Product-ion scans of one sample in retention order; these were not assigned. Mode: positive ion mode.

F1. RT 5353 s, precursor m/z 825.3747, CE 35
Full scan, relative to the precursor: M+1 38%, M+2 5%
271.0778(100),
272.0475(10),
313.0980(2),
403.2115(2),
675.3111(4),
693.3004(70),
694.4282(15)

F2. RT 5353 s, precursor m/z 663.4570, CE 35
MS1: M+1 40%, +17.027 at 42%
491.5335(2),
492.4934(2),
495.3972(5),
496.3940(3),
551.3586(40),
552.3724(36),
607.3755(100),
608.4693(91),
646.8143(3)

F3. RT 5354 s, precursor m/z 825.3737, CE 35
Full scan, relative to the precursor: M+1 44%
271.0675(100),
272.1194(8),
313.2196(3),
675.3906(4),
693.2658(66),
694.3027(14)

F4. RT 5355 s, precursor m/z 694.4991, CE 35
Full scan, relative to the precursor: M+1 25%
607.4526(6),
663.4009(100)

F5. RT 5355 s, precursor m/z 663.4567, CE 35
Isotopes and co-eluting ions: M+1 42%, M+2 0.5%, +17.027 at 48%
495.4141(4),
496.4183(3),
551.2934(36),
552.3976(31),
607.3616(100),
608.4467(82)

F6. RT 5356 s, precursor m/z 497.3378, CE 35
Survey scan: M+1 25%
185.0776(33),
186.0490(10),
187.0290(3),
480.3993(100),
481.4592(42)

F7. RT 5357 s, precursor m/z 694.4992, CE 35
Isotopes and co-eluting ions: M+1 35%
607.3707(6),
663.4614(100)

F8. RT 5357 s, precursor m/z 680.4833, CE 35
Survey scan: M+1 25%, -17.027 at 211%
506.9339(66),
521.4456(43),
595.2794(79),
620.6671(48),
626.4618(41),
627.4297(46),
634.6425(50),
645.3250(46),
661.6235(100),
662.7361(100)

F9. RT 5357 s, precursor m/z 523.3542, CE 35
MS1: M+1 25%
184.9988(100),
186.0449(11),
505.4791(27),
506.5641(51)

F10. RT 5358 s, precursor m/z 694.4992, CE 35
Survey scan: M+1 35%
607.4012(4),
608.4395(4),
663.4196(100),
664.5090(78)

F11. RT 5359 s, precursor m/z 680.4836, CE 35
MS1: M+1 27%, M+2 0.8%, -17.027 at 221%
275.2899(19),
301.1918(75),
330.2758(25),
442.2577(30),
536.8183(29),
546.0072(33),
610.1548(21),
634.3680(24),
662.3075(100),
663.1099(19)

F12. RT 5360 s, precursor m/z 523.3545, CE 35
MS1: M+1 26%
185.0308(100),
186.0629(20),
505.4849(17),
506.5298(50)

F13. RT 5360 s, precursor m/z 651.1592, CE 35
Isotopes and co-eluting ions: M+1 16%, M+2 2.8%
271.0697(100),
403.2385(2),
433.1299(4),
519.1152(62),
565.1653(5),
632.6069(3),
633.4579(3)

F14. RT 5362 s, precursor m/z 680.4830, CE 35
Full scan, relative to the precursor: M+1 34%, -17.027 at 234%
287.3489(37),
327.3062(50),
413.3971(45),
416.4474(37),
587.3751(53),
606.3569(45),
618.9083(37),
661.6812(100),
662.5549(66),
663.4272(98)

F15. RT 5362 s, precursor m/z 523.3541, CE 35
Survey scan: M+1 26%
185.0725(100),
186.0478(17),
505.4807(25),
506.4442(60)

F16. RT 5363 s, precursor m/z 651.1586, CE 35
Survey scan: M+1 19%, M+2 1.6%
271.1317(100),
403.2275(2),
433.1677(4),
475.2083(3),
519.2505(64),
565.1105(7),
632.6909(2),
633.4922(4)

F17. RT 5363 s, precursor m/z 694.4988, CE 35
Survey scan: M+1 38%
607.4505(4),
608.4013(5),
663.4037(100),
664.4180(85)

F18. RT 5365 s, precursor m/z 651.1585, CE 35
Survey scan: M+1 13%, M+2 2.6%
271.1418(100),
433.2280(6),
475.0677(3),
519.1605(62),
520.3953(2),
565.2648(6),
632.6190(3),
633.5325(4)

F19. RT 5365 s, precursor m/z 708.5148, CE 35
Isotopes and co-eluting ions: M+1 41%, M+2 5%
607.3813(17),
663.3943(100)

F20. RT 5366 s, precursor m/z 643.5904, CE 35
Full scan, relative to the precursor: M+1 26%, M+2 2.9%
267.1938(10),
271.0091(8),
339.0479(8),
554.6467(10),
583.2361(11),
607.5701(8),
610.1178(13),
612.1628(12),
625.4362(100),
626.4568(14)

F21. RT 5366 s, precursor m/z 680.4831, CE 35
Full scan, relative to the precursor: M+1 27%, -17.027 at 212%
236.1532(4),
286.2946(6),
301.1963(100),
403.4714(6),
516.7179(3),
549.1964(47),
595.1919(4),
637.3269(4),
647.4790(5),
663.2043(16)

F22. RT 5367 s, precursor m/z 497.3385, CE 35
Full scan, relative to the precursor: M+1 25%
185.0120(31),
479.4320(100)

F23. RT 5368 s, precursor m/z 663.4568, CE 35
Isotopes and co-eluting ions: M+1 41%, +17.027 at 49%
495.3564(5),
551.3359(45),
607.3427(100)

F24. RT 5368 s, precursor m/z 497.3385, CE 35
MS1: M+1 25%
184.9960(43),
186.0700(9),
479.4473(58),
480.4512(100)

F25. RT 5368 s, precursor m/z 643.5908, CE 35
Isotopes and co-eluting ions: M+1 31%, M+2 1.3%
249.2469(10),
385.7999(13),
388.8153(10),
537.3452(16),
579.4725(14),
581.2452(13),
597.4722(12),
611.3813(18),
625.3055(100),
626.3596(11)

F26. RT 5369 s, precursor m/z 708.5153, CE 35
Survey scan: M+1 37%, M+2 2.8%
551.3787(2),
607.3360(15),
663.3873(100)

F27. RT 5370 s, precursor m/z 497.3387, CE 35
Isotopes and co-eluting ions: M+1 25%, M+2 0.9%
185.0811(33),
479.4051(100)

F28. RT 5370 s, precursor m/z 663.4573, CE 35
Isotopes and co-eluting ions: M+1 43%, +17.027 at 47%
495.3885(6),
551.3474(47),
607.3826(100)

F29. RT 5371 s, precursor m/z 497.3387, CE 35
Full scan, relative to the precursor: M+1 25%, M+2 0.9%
184.9550(50),
185.9989(7),
479.3997(78),
480.4058(100)

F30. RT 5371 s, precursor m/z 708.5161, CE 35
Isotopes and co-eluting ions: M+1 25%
607.4194(15),
663.4433(100)

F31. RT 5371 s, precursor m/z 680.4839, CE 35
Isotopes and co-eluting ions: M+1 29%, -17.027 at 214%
286.0814(12),
301.1907(100),
473.5158(4),
495.4438(3),
530.5576(3),
549.3097(73),
620.6749(3),
650.6801(3),
656.1706(5),
663.5466(18)

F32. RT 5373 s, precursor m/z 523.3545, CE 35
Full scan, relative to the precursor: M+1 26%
184.9653(100),
505.3880(65)

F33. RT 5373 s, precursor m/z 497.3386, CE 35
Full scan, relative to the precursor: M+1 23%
185.0402(38),
479.3894(100)

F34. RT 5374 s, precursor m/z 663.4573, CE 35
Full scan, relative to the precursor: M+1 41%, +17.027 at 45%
495.3004(4),
551.3183(44),
607.4405(100)

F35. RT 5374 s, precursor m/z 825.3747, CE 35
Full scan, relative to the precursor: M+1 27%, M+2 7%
271.0717(100),
519.3251(2),
675.2633(4),
693.3538(64),
739.9720(2)

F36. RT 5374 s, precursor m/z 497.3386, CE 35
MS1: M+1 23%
185.0183(50),
186.0992(6),
479.4073(63),
480.4048(100)

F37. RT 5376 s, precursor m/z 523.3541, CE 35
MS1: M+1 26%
184.1114(3),
185.1038(100),
504.8682(6),
505.5430(63)

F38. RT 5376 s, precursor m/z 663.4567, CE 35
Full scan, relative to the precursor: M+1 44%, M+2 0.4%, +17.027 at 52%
495.4544(3),
496.4489(3),
551.3177(36),
552.3246(27),
607.4073(100),
608.3607(56)

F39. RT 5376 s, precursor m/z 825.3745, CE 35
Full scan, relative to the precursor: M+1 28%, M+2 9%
271.0924(100),
313.2940(3),
379.2496(3),
403.2245(4),
675.3253(5),
693.4029(72),
807.1074(4)

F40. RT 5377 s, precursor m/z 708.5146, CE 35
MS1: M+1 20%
607.3835(14),
663.4649(100)

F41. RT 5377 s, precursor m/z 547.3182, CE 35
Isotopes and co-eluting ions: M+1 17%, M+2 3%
319.3748(2),
331.4120(3),
363.4156(7),
381.3087(10),
405.4078(36),
449.3741(4),
485.4236(72),
503.3453(29),
528.5939(13),
529.3538(100)

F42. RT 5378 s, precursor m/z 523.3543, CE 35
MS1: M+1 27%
185.0100(100),
505.3958(66)

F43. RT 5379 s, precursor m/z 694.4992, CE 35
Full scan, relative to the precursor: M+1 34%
607.4017(6),
663.3649(100)

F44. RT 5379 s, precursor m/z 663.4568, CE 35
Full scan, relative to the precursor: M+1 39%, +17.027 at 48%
495.3297(4),
496.4693(3),
551.3044(37),
552.4211(27),
607.4015(100),
608.3761(70)

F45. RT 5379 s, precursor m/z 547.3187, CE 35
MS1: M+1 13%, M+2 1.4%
363.2747(11),
381.3346(8),
393.4562(4),
405.3513(41),
449.4426(5),
485.3757(70),
502.8897(8),
503.5038(28),
528.7606(22),
529.4017(100)

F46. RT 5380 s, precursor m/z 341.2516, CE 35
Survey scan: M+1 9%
121.0136(2),
143.0250(2),
173.1115(2),
247.2750(3),
305.3274(4),
323.2535(100)

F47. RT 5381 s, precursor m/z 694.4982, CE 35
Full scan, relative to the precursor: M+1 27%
607.4487(6),
663.3789(100)

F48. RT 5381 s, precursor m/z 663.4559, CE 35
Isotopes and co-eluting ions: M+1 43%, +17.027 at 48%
495.4246(3),
496.3973(3),
551.2988(34),
552.3132(30),
607.3834(100),
608.3940(72)

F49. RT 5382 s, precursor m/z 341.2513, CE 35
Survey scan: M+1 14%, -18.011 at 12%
135.0233(2),
168.9685(2),
173.0247(2),
183.0326(2),
247.3054(5),
295.2859(2),
305.2769(5),
323.3416(100)

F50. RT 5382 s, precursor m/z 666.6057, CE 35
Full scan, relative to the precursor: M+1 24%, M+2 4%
498.6592(9),
552.3722(11),
553.5413(36),
554.3415(27),
609.4061(52),
610.3329(100),
617.3962(10),
623.0344(14),
648.2695(39),
649.2853(16)

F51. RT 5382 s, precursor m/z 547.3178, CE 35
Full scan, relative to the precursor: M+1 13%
289.3241(2),
363.2844(10),
381.2766(12),
405.4329(40),
449.5433(2),
473.2486(2),
485.4073(60),
503.3577(20),
528.6752(18),
529.4464(100)

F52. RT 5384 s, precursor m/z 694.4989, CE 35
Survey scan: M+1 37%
607.4863(6),
663.3888(100)

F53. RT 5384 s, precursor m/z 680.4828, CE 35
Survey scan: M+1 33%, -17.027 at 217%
222.2614(26),
301.1749(57),
491.2325(46),
507.3241(30),
519.5149(92),
556.8014(30),
616.6013(33),
631.3184(27),
661.6578(74),
662.9249(100)

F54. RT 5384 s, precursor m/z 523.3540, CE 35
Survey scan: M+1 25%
185.0137(100),
186.0652(12),
505.4406(36),
506.4307(52)

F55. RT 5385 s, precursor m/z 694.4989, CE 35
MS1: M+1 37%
607.5064(3),
608.4445(4),
663.4066(100),
664.4140(66)

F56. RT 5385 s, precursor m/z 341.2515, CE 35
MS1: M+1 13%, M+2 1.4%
134.9990(3),
158.9676(2),
172.9727(2),
247.2699(3),
305.3432(4),
323.2733(100)

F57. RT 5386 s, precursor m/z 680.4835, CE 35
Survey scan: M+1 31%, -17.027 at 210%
301.2603(20),
452.4352(15),
530.2947(20),
541.4575(28),
546.5620(16),
602.5563(15),
638.9660(17),
661.6636(22),
662.6966(100),
663.6021(31)

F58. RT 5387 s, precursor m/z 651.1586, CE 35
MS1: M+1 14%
271.0881(100),
403.1852(3),
433.1681(4),
475.1962(2),
519.1533(66),
565.0559(8),
632.5246(4),
633.4987(3)

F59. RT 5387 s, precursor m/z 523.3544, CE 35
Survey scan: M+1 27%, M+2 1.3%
184.9910(100),
186.1024(16),
505.4640(32),
506.5450(56)

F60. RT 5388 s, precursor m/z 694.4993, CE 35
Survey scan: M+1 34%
607.4343(6),
608.4321(4),
663.4028(100),
664.4054(81),
677.1095(3)

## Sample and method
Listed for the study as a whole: Petroselinum crispum, blank sample
Mass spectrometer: LTQ-FT (Thermo Fisher Scientific)
Run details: cultivar: Paramount; tissue: shoot; treatment: cultivation shelf grown, 15N labeled
Study: LC-MS analysis of parsley
Accession: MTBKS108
